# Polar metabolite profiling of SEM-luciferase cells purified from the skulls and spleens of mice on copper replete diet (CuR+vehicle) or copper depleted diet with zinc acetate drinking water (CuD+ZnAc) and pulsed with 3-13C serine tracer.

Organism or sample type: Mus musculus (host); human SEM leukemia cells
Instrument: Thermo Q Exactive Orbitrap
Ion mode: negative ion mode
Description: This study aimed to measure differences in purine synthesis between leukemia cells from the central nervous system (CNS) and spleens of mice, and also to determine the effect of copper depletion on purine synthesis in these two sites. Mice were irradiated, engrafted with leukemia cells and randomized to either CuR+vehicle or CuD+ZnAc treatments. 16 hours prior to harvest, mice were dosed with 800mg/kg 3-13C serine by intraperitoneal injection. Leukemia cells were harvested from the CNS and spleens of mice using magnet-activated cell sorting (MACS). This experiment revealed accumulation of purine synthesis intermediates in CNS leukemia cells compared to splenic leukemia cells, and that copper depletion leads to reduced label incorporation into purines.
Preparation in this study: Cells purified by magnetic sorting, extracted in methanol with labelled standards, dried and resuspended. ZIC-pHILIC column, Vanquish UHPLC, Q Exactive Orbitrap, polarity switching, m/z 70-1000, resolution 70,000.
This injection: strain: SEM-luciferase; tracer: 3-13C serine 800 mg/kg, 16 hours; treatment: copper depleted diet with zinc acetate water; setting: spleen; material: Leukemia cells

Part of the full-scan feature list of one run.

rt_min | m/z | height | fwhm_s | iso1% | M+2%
3.93 | 139.990 | 3.8e7 | 39 | - | -
3.93 | 394.932 | 9.3e6 | 87 | - | -
3.93 | 262.989 | 4.8e6 | 30 | - | -
3.95 | 110.991 | 1.4e8 | 8 | - | -
3.95 | 87.885 | 3.0e7 | 43 | - | -
3.95 | 217.987 | 2.7e7 | 107 | 12 | -
3.95 | 394.993 | 2.4e7 | 92 | - | -
3.95 | 87.997 | 9.1e6 | 47 | - | -
3.95 | 395.176 | 4.9e6 | 31 | - | -
3.95 | 233.978 | 4.7e6 | 20 | - | -
3.98 | 258.001 | 1.0e7 | 52 | - | -
3.98 | 174.002 | 7.2e6 | 18 | - | -
4.00 | 394.925 | 4.4e6 | 17 | - | -
4.02 | 199.983 | 1.2e7 | 102 | - | -
4.02 | 321.986 | 6.9e6 | 25 | - | -
4.04 | 155.993 | 2.8e7 | 105 | - | -
4.08 | 197.978 | 8.2e6 | 76 | - | -
4.08 | 189.992 | 8.2e6 | 63 | - | -
4.08 | 398.968 | 7.2e6 | 56 | - | -
4.10 | 206.991 | 5.5e6 | 41 | - | -
4.14 | 155.001 | 3.5e7 | 101 | - | -
4.14 | 204.979 | 1.3e7 | 106 | - | -
4.16 | 394.967 | 3.4e9 | 103 | 16 | 8
4.16 | 306.986 | 7.5e8 | 105 | 12 | -
4.16 | 258.004 | 4.7e6 | 9 | - | -
4.16 | 394.756 | 4.4e6 | 64 | - | -
4.18 | 260.993 | 3.6e7 | 90 | - | -
4.18 | 216.979 | 1.8e7 | 103 | - | -
4.19 | 110.991 | 1.3e8 | 13 | - | -
4.19 | 153.993 | 6.7e6 | 38 | - | -
4.19 | 207.983 | 6.1e6 | 16 | - | -
4.19 | 257.873 | 5.8e6 | 12 | - | -
4.19 | 262.984 | 4.4e6 | 14 | - | -
4.19 | 138.992 | 3.9e6 | 8 | - | -
4.23 | 88.105 | 4.8e6 | 71 | - | -
4.25 | 792.942 | 2.1e8 | 67 | - | -
4.25 | 308.991 | 1.1e7 | 91 | - | -
4.25 | 258.095 | 5.9e6 | 25 | - | -
4.27 | 261.997 | 6.5e6 | 83 | - | -
4.29 | 262.989 | 4.1e6 | 23 | - | -
4.31 | 197.481 | 1.3e7 | 38 | - | -
4.33 | 394.940 | 2.7e7 | 100 | 9 | -
4.33 | 154.997 | 4.3e6 | 28 | - | -
4.33 | 91.717 | 3.8e6 | 80 | - | -
4.37 | 394.945 | 2.5e7 | 92 | - | -
4.37 | 87.884 | 2.2e7 | 28 | - | -
4.37 | 87.995 | 6.0e6 | 62 | - | -
4.37 | 394.924 | 5.6e6 | 20 | - | -
4.39 | 154.997 | 4.9e6 | 18 | - | -
4.41 | 790.944 | 9.7e8 | 67 | 33 | -
4.41 | 793.943 | 6.4e7 | 67 | 39 | 11
4.41 | 87.885 | 3.7e7 | 28 | - | -
4.41 | 87.997 | 1.1e7 | 24 | - | -
4.41 | 395.001 | 8.3e6 | 40 | - | -
4.41 | 398.957 | 7.0e6 | 60 | - | -
4.41 | 278.984 | 6.1e6 | 13 | - | -
4.41 | 98.743 | 6.0e6 | 100 | - | -
4.41 | 257.960 | 5.5e6 | 15 | - | -
4.41 | 154.004 | 3.8e6 | 6 | - | -
4.42 | 276.989 | 4.6e7 | 91 | - | -
4.42 | 162.002 | 9.0e6 | 103 | - | -
4.42 | 233.977 | 4.1e6 | 20 | - | -
4.42 | 139.023 | 3.7e6 | 24 | - | -
4.44 | 226.010 | 4.7e6 | 32 | - | -
4.46 | 235.978 | 5.6e6 | 26 | - | -
4.48 | 110.991 | 1.1e8 | 7 | - | -
4.48 | 172.023 | 1.4e7 | 102 | - | -
4.48 | 261.975 | 9.4e6 | 18 | - | -
4.48 | 258.094 | 7.3e6 | 22 | - | -
4.48 | 395.180 | 4.9e6 | 25 | - | -
4.48 | 246.986 | 4.3e6 | 33 | - | -
4.48 | 92.998 | 4.3e6 | 17 | - | -
4.50 | 153.997 | 5.5e8 | 107 | - | -
4.52 | 138.986 | 5.4e8 | 52 | 7 | -
4.52 | 110.991 | 1.4e8 | 34 | - | -
4.52 | 106.996 | 1.4e7 | 56 | - | -
4.52 | 124.994 | 1.2e7 | 32 | - | -
4.54 | 153.993 | 7.1e6 | 9 | - | -
4.54 | 154.985 | 6.9e6 | 29 | - | -
4.56 | 228.013 | 2.7e7 | 38 | - | -
4.56 | 269.040 | 9.8e6 | 55 | - | -
4.58 | 148.994 | 7.9e6 | 32 | - | -
4.62 | 181.992 | 6.5e6 | 44 | - | -
4.67 | 147.030 | 5.3e6 | 16 | - | -
4.67 | 311.170 | 5.2e6 | 52 | - | -
4.71 | 130.088 | 8.6e6 | 21 | - | -
4.71 | 128.036 | 6.4e6 | 14 | - | -
4.71 | 257.868 | 4.8e6 | 24 | - | -
4.73 | 812.925 | 1.2e7 | 60 | - | -
4.73 | 137.105 | 6.1e6 | 21 | - | -
4.73 | 138.002 | 3.8e6 | 38 | - | -
4.77 | 272.003 | 7.0e6 | 58 | - | -
4.79 | 427.941 | 3.9e6 | 40 | - | -
4.79 | 154.985 | 3.8e6 | 18 | - | -
4.86 | 139.990 | 1.5e7 | 18 | - | -
4.86 | 89.025 | 6.6e6 | 31 | - | -
4.88 | 813.928 | 4.7e6 | 60 | - | -
4.94 | 110.991 | 5.9e7 | 10 | - | -
4.96 | 138.020 | 1.6e7 | 25 | - | -
4.96 | 106.996 | 6.1e6 | 16 | - | -
5.04 | 110.991 | 4.5e7 | 15 | - | -
5.06 | 416.948 | 8.1e6 | 85 | - | -
5.09 | 107.992 | 5.2e6 | 16 | - | -
5.13 | 759.975 | 4.3e6 | 66 | - | -
5.17 | 89.025 | 8.3e6 | 22 | - | -
5.17 | 139.990 | 8.2e6 | 24 | - | -
5.25 | 177.041 | 9.0e6 | 22 | 9 | -
5.29 | 129.020 | 9.4e6 | 28 | - | -
5.31 | 758.972 | 1.1e7 | 80 | - | -
5.33 | 394.988 | 6.5e6 | 55 | - | -
5.40 | 129.020 | 2.0e7 | 7 | - | -
5.44 | 110.991 | 3.0e7 | 22 | - | -
5.48 | 142.999 | 1.3e7 | 9 | - | -
5.50 | 233.031 | 1.2e7 | 36 | 12 | -
5.50 | 112.988 | 7.5e6 | 12 | - | -
5.52 | 99.009 | 6.8e6 | 14 | - | -
5.54 | 111.009 | 9.0e6 | 22 | 7 | -
5.56 | 129.020 | 2.3e7 | 24 | 6 | -
5.56 | 142.999 | 1.4e7 | 5 | 6 | -
5.56 | 586.995 | 6.8e6 | 56 | - | -
5.61 | 142.999 | 1.2e7 | 10 | - | -
5.69 | 112.988 | 5.3e6 | 16 | 7 | -
5.73 | 362.994 | 1.8e7 | 82 | - | -
5.75 | 128.036 | 5.0e6 | 66 | - | -
5.79 | 142.999 | 8.8e6 | 15 | - | -
5.85 | 116.072 | 1.1e7 | 25 | 7 | -
5.88 | 142.999 | 7.2e6 | 30 | - | -
5.88 | 122.086 | 3.6e6 | 24 | - | -
6.00 | 275.014 | 1.3e7 | 100 | - | -
6.00 | 114.056 | 1.3e7 | 23 | 7 | -
6.00 | 89.025 | 4.5e6 | 6 | - | -
6.06 | 75.009 | 1.2e7 | 12 | - | -
6.06 | 128.036 | 6.0e6 | 15 | - | -
6.12 | 364.992 | 2.2e8 | 10 | 15 | 8
6.12 | 391.034 | 9.6e6 | 13 | 14 | 4
6.14 | 173.010 | 3.3e7 | 13 | 7 | 1
6.14 | 321.002 | 8.5e6 | 9 | 16 | 7
6.14 | 230.011 | 7.4e6 | 7 | 14 | 9
6.14 | 101.025 | 6.7e6 | 23 | - | -
6.14 | 119.035 | 4.8e6 | 12 | - | -
6.15 | 274.001 | 2.5e7 | 7 | 11 | 10
6.15 | 111.009 | 7.7e6 | 18 | - | -
6.15 | 123.999 | 7.1e6 | 14 | 6 | 3
6.15 | 383.048 | 7.0e6 | 16 | 14 | 3
6.17 | 333.020 | 1.6e7 | 10 | 17 | -
6.17 | 99.009 | 4.8e6 | 64 | - | -
6.17 | 115.004 | 4.2e6 | 12 | - | -
6.19 | 303.037 | 9.3e6 | 16 | 17 | 62
6.19 | 242.029 | 7.1e6 | 9 | 17 | 7
6.19 | 289.030 | 7.0e6 | 12 | 14 | 4
6.19 | 94.981 | 3.9e6 | 6 | - | -
6.21 | 191.020 | 4.1e7 | 24 | 6 | 2
6.21 | 129.020 | 3.8e7 | 45 | 5 | -
6.21 | 181.992 | 1.0e7 | 24 | 7 | 5
6.21 | 461.076 | 7.2e6 | 23 | 20 | 5
6.23 | 261.062 | 1.7e8 | 18 | 11 | 1
6.23 | 138.002 | 4.9e6 | 29 | - | -
6.25 | 171.030 | 3.0e7 | 20 | 8 | 2
6.27 | 105.020 | 5.7e7 | 12 | 3 | 1
6.27 | 190.094 | 1.0e7 | 15 | - | -
6.27 | 219.032 | 9.3e6 | 9 | 7 | -
6.27 | 201.041 | 3.6e6 | 26 | - | -
6.29 | 180.067 | 1.2e7 | 14 | 10 | -
6.29 | 94.981 | 6.6e6 | 6 | - | -
6.29 | 375.076 | 5.9e6 | 12 | 15 | -
6.37 | 325.186 | 9.7e6 | 69 | 23 | -
6.37 | 339.201 | 5.2e6 | 69 | - | -
6.38 | 198.991 | 5.4e6 | 69 | - | -
6.38 | 255.234 | 4.5e6 | 69 | - | -
6.40 | 323.063 | 1.5e7 | 17 | 15 | 3
6.42 | 259.047 | 7.9e6 | 30 | 10 | -
6.52 | 311.170 | 8.1e6 | 69 | - | -
6.54 | 138.986 | 1.3e7 | 29 | - | -
6.62 | 135.030 | 1.4e7 | 10 | - | -
6.62 | 130.015 | 1.2e7 | 24 | - | -
6.63 | 153.997 | 4.2e7 | 45 | - | -
6.63 | 106.996 | 5.9e6 | 67 | 9 | -
6.71 | 142.999 | 4.2e6 | 14 | - | -
6.75 | 167.022 | 8.0e6 | 15 | 7 | -
6.77 | 363.039 | 7.5e6 | 15 | 14 | -
6.79 | 195.052 | 1.3e7 | 22 | 8 | -
6.81 | 94.981 | 1.2e7 | 39 | - | -
6.81 | 367.070 | 4.3e6 | 14 | 9 | -
6.83 | 355.053 | 5.0e6 | 27 | 13 | -
6.85 | 289.996 | 2.4e7 | 29 | 8 | -
6.87 | 337.060 | 1.0e7 | 21 | 12 | -
6.87 | 339.075 | 3.7e6 | 22 | 15 | -
6.88 | 173.010 | 3.2e7 | 44 | 7 | -
6.90 | 163.025 | 1.4e8 | 23 | 6 | 1
6.90 | 245.044 | 1.3e7 | 25 | 7 | -
6.92 | 335.044 | 4.3e7 | 17 | 11 | 2
6.92 | 103.004 | 3.2e7 | 16 | 4 | 1
6.92 | 334.048 | 1.0e7 | 17 | - | -
6.92 | 316.992 | 7.7e6 | 18 | 13 | 10
6.92 | 320.999 | 7.0e6 | 20 | 9 | 14
6.92 | 327.058 | 4.3e6 | 25 | 14 | -
6.94 | 135.030 | 2.7e8 | 25 | 4 | 1
6.94 | 165.041 | 5.1e7 | 27 | 6 | 1
6.94 | 306.053 | 1.4e7 | 23 | - | -
6.94 | 308.052 | 5.5e6 | 23 | - | -
7.00 | 279.054 | 6.6e7 | 24 | 9 | 2
7.00 | 307.049 | 5.8e7 | 23 | - | -
7.00 | 278.057 | 1.7e7 | 22 | - | -
7.00 | 309.064 | 1.3e7 | 23 | 11 | -
7.04 | 190.036 | 1.6e7 | 63 | - | -
7.04 | 94.981 | 1.2e7 | 16 | - | -
7.08 | 103.004 | 2.2e7 | 9 | - | -
7.10 | 129.020 | 1.8e7 | 10 | - | -
7.15 | 142.999 | 7.4e6 | 21 | - | -
7.15 | 130.015 | 3.8e6 | 9 | - | -
7.17 | 115.004 | 8.6e6 | 7 | - | -
7.19 | 129.020 | 1.6e7 | 6 | - | -
7.21 | 154.015 | 3.7e6 | 27 | - | -
7.23 | 339.058 | 3.9e6 | 29 | - | -
7.25 | 103.004 | 1.2e7 | 10 | - | -
7.27 | 281.052 | 5.1e6 | 14 | 13 | -
7.29 | 319.049 | 4.6e6 | 18 | - | -
7.31 | 309.047 | 7.5e6 | 17 | 14 | -
7.35 | 145.008 | 7.3e6 | 9 | - | -
7.37 | 321.048 | 4.4e6 | 17 | - | -
7.37 | 71.014 | 3.8e6 | 12 | - | -
7.38 | 129.020 | 1.7e7 | 10 | - | -
7.38 | 337.043 | 5.6e6 | 32 | 14 | -
7.40 | 145.009 | 1.1e7 | 8 | - | -
7.42 | 92.928 | 4.3e6 | 29 | - | -
7.48 | 144.007 | 4.5e6 | 28 | - | -
7.50 | 291.037 | 1.6e7 | 20 | 12 | 3
7.50 | 161.010 | 5.9e6 | 30 | - | -
7.52 | 180.991 | 2.8e7 | 22 | 6 | 35
7.52 | 145.022 | 5.8e6 | 17 | - | -
7.54 | 214.997 | 8.2e6 | 23 | - | -
7.54 | 71.014 | 5.2e6 | 18 | - | -
7.56 | 145.015 | 1.9e9 | 23 | 6 | 1
7.56 | 115.004 | 5.8e7 | 24 | 4 | -
7.58 | 87.009 | 1.4e7 | 28 | 4 | -
7.58 | 182.010 | 4.1e6 | 44 | - | -
7.60 | 142.999 | 3.4e7 | 20 | - | -
7.61 | 135.030 | 2.3e7 | 23 | - | -
7.63 | 175.017 | 6.9e6 | 15 | - | -
7.63 | 231.052 | 6.7e6 | 10 | 11 | -
7.63 | 128.036 | 6.2e6 | 82 | - | -
7.63 | 278.999 | 4.3e6 | 13 | - | -
7.65 | 142.999 | 4.5e7 | 6 | 5 | -
7.65 | 129.020 | 2.4e7 | 9 | - | -
7.65 | 323.063 | 6.3e6 | 33 | 13 | -
7.67 | 175.025 | 1.1e9 | 14 | - | -
7.67 | 226.997 | 9.7e7 | 15 | 7 | 33
7.67 | 208.986 | 2.3e7 | 36 | 7 | 36
7.67 | 118.051 | 1.6e7 | 13 | 5 | -
7.67 | 96.970 | 1.6e7 | 25 | - | -
7.67 | 99.009 | 7.6e6 | 36 | 7 | -
7.69 | 292.073 | 3.7e7 | 16 | 10 | 35
7.69 | 242.081 | 3.6e7 | 15 | 8 | -
7.69 | 226.013 | 5.0e6 | 42 | - | -
7.71 | 195.052 | 9.3e6 | 11 | 7 | -
7.71 | 98.967 | 5.7e6 | 33 | - | -
7.71 | 311.063 | 5.3e6 | 9 | - | -
7.71 | 365.055 | 5.0e6 | 22 | - | -
7.71 | 309.065 | 3.8e6 | 15 | - | -
7.73 | 165.041 | 2.1e8 | 11 | 5 | 1
7.75 | 96.970 | 1.8e7 | 9 | - | -
7.75 | 422.145 | 4.2e6 | 9 | 19 | -
7.77 | 339.075 | 2.7e7 | 11 | 11 | 27
7.77 | 338.079 | 6.3e6 | 11 | - | -
7.79 | 88.041 | 7.0e6 | 6 | - | -
7.79 | 334.077 | 5.7e6 | 30 | 10 | -
7.79 | 94.981 | 4.4e6 | 7 | - | -
7.82 | 331.073 | 5.0e7 | 29 | 13 | 5
7.82 | 318.097 | 6.3e6 | 14 | 12 | -
7.82 | 432.129 | 4.7e6 | 16 | 21 | -
7.84 | 349.060 | 9.0e6 | 19 | 12 | -
7.84 | 171.007 | 8.5e6 | 13 | 4 | -
7.84 | 272.090 | 4.8e6 | 25 | - | -
7.86 | 168.013 | 1.8e7 | 14 | 8 | 5
7.86 | 96.970 | 1.4e7 | 10 | - | -
7.86 | 88.041 | 1.3e7 | 13 | 4 | -
7.86 | 265.057 | 5.3e6 | 15 | 9 | -
7.86 | 249.026 | 4.0e6 | 55 | - | -
7.88 | 153.997 | 2.3e7 | 14 | - | -
7.88 | 94.981 | 8.3e6 | 8 | - | -
7.88 | 255.993 | 5.3e6 | 11 | 13 | -
7.88 | 339.059 | 3.9e6 | 29 | 16 | -
7.92 | 135.030 | 1.3e7 | 13 | - | -
7.94 | 111.009 | 5.1e6 | 11 | - | -
7.96 | 153.997 | 2.4e7 | 10 | - | -
7.96 | 96.970 | 1.1e7 | 10 | - | -
7.96 | 257.982 | 1.0e7 | 31 | - | -
7.96 | 87.009 | 6.3e6 | 3 | - | -
7.98 | 245.031 | 8.6e6 | 16 | 12 | -
8.00 | 346.057 | 2.7e7 | 11 | 12 | -
8.02 | 129.020 | 2.3e7 | 37 | - | -
8.05 | 191.020 | 4.5e7 | 21 | 7 | 2
8.05 | 367.053 | 3.1e7 | 17 | 15 | 4
8.05 | 87.009 | 1.7e7 | 5 | - | -
8.05 | 375.039 | 1.1e7 | 9 | - | -
8.05 | 522.089 | 9.9e6 | 11 | 20 | -
8.05 | 145.062 | 9.7e6 | 8 | - | -
8.07 | 456.088 | 5.0e6 | 13 | - | -
8.07 | 119.035 | 3.8e6 | 14 | - | -
8.09 | 124.008 | 1.7e8 | 6 | - | -
8.11 | 175.017 | 5.9e7 | 7 | - | -
8.11 | 175.032 | 3.8e7 | 6 | - | -
8.11 | 174.018 | 3.2e7 | 37 | - | -
8.11 | 175.013 | 1.9e7 | 25 | - | -
8.11 | 175.011 | 1.2e7 | 19 | - | -
8.15 | 124.008 | 1.6e8 | 7 | 3 | 5
8.15 | 300.040 | 7.9e7 | 15 | 9 | 4
8.15 | 322.023 | 1.2e7 | 16 | - | -
8.15 | 249.022 | 8.4e6 | 9 | - | -
8.15 | 271.005 | 7.8e6 | 10 | - | -
8.17 | 175.025 | 9.8e9 | 8 | - | -
8.17 | 87.009 | 4.1e7 | 14 | - | -
8.21 | 115.004 | 2.1e8 | 10 | 5 | -
8.21 | 178.032 | 9.5e6 | 33 | - | -
8.21 | 212.999 | 3.7e6 | 31 | - | -
8.24 | 175.038 | 2.0e7 | 25 | - | -
8.26 | 175.018 | 7.8e7 | 18 | - | -
8.26 | 71.014 | 8.7e6 | 14 | - | -
8.28 | 175.086 | 2.2e7 | 18 | - | -
8.30 | 113.025 | 1.6e7 | 34 | - | -
8.32 | 175.025 | 1.0e10 | 9 | 7 | 1
8.32 | 351.058 | 3.5e8 | 32 | 14 | 3
8.32 | 115.004 | 2.2e8 | 24 | - | -
8.32 | 71.014 | 1.0e7 | 8 | - | -
8.34 | 211.002 | 8.8e6 | 34 | - | -
8.36 | 175.008 | 9.3e6 | 9 | - | -
8.38 | 175.040 | 9.8e6 | 22 | - | -
8.38 | 175.049 | 6.8e6 | 13 | - | -
8.38 | 175.043 | 6.5e6 | 21 | - | -
8.38 | 174.985 | 4.8e6 | 18 | - | -
8.38 | 175.004 | 4.4e6 | 6 | - | -
8.40 | 153.997 | 3.4e7 | 10 | - | -
8.42 | 454.158 | 4.6e6 | 22 | - | -
8.44 | 174.965 | 1.9e7 | 21 | - | -
8.45 | 175.018 | 7.3e7 | 23 | - | -
8.45 | 175.019 | 5.4e7 | 15 | - | -
8.47 | 373.040 | 4.2e7 | 41 | 19 | -
8.47 | 87.009 | 3.6e7 | 9 | - | -
8.47 | 175.036 | 2.9e7 | 26 | - | -
8.47 | 112.988 | 1.1e7 | 52 | - | -
8.47 | 389.014 | 4.3e6 | 36 | - | -
8.49 | 174.962 | 1.8e7 | 7 | - | -
8.49 | 174.998 | 7.2e6 | 16 | - | -
8.49 | 175.052 | 6.5e6 | 33 | - | -
8.49 | 175.002 | 3.8e6 | 9 | - | -
8.53 | 123.999 | 7.4e6 | 19 | - | -
8.55 | 359.044 | 3.5e7 | 54 | - | -
8.55 | 99.009 | 9.1e6 | 49 | - | -
8.57 | 358.048 | 1.2e7 | 52 | - | -
8.59 | 344.007 | 5.6e6 | 13 | - | -
8.59 | 175.047 | 5.2e6 | 10 | - | -
8.61 | 164.012 | 4.0e7 | 6 | 13 | -
8.61 | 87.009 | 2.3e7 | 7 | 5 | -
8.61 | 681.100 | 1.7e7 | 10 | 32 | -
8.61 | 111.009 | 1.1e7 | 38 | - | -
8.61 | 157.015 | 7.9e6 | 33 | - | -
8.63 | 175.019 | 3.5e7 | 8 | - | -
8.63 | 127.004 | 2.5e7 | 30 | - | -
8.65 | 129.020 | 3.0e7 | 10 | - | -
8.65 | 102.056 | 1.6e7 | 6 | 6 | -
8.65 | 505.064 | 1.2e7 | 13 | 32 | -
8.65 | 175.089 | 8.3e6 | 19 | - | -
8.65 | 360.047 | 5.6e6 | 54 | - | -
8.65 | 476.085 | 4.8e6 | 9 | - | -
8.65 | 573.033 | 4.2e6 | 15 | 21 | -
8.66 | 146.046 | 2.4e8 | 11 | 5 | 1
8.66 | 313.054 | 3.9e7 | 13 | 19 | 15
8.66 | 329.032 | 2.7e7 | 13 | 12 | -
8.66 | 156.023 | 1.7e7 | 8 | 15 | -
8.66 | 277.057 | 1.0e7 | 31 | 17 | -
8.66 | 291.084 | 5.0e6 | 16 | - | -
8.66 | 368.057 | 4.8e6 | 50 | 29 | -
8.66 | 489.087 | 4.7e6 | 11 | - | -
8.66 | 309.020 | 4.6e6 | 13 | - | -
8.68 | 128.036 | 3.8e7 | 19 | 6 | -
8.68 | 106.996 | 1.6e7 | 16 | - | -
8.70 | 138.020 | 8.7e6 | 15 | 6 | -
8.72 | 129.020 | 3.4e7 | 6 | - | -
8.72 | 154.999 | 2.2e7 | 37 | - | -
8.72 | 94.981 | 8.8e6 | 14 | - | -
8.72 | 397.000 | 3.8e6 | 11 | - | -
8.72 | 182.010 | 3.7e6 | 38 | - | -
8.74 | 168.013 | 4.4e6 | 280 | - | -
8.76 | 375.039 | 1.3e7 | 33 | - | -
8.78 | 367.053 | 3.6e7 | 49 | - | -
8.78 | 534.124 | 9.8e6 | 17 | - | -
8.78 | 390.082 | 9.3e6 | 15 | - | -
8.78 | 101.025 | 8.9e6 | 19 | - | -
8.80 | 214.049 | 1.7e7 | 14 | 8 | -
8.80 | 145.015 | 1.0e7 | 8 | - | -
8.82 | 96.970 | 5.5e6 | 21 | - | -
8.87 | 153.997 | 1.1e8 | 22 | - | -
8.87 | 132.031 | 4.9e7 | 13 | 5 | -
8.87 | 147.030 | 2.1e7 | 19 | - | -
8.87 | 174.042 | 4.6e6 | 13 | - | -
8.87 | 137.041 | 3.6e6 | 15 | - | -
8.89 | 123.999 | 1.0e7 | 36 | - | -
8.93 | 87.009 | 8.1e6 | 11 | - | -
8.95 | 257.982 | 9.9e6 | 87 | 17 | -
8.95 | 343.996 | 4.5e6 | 17 | - | -
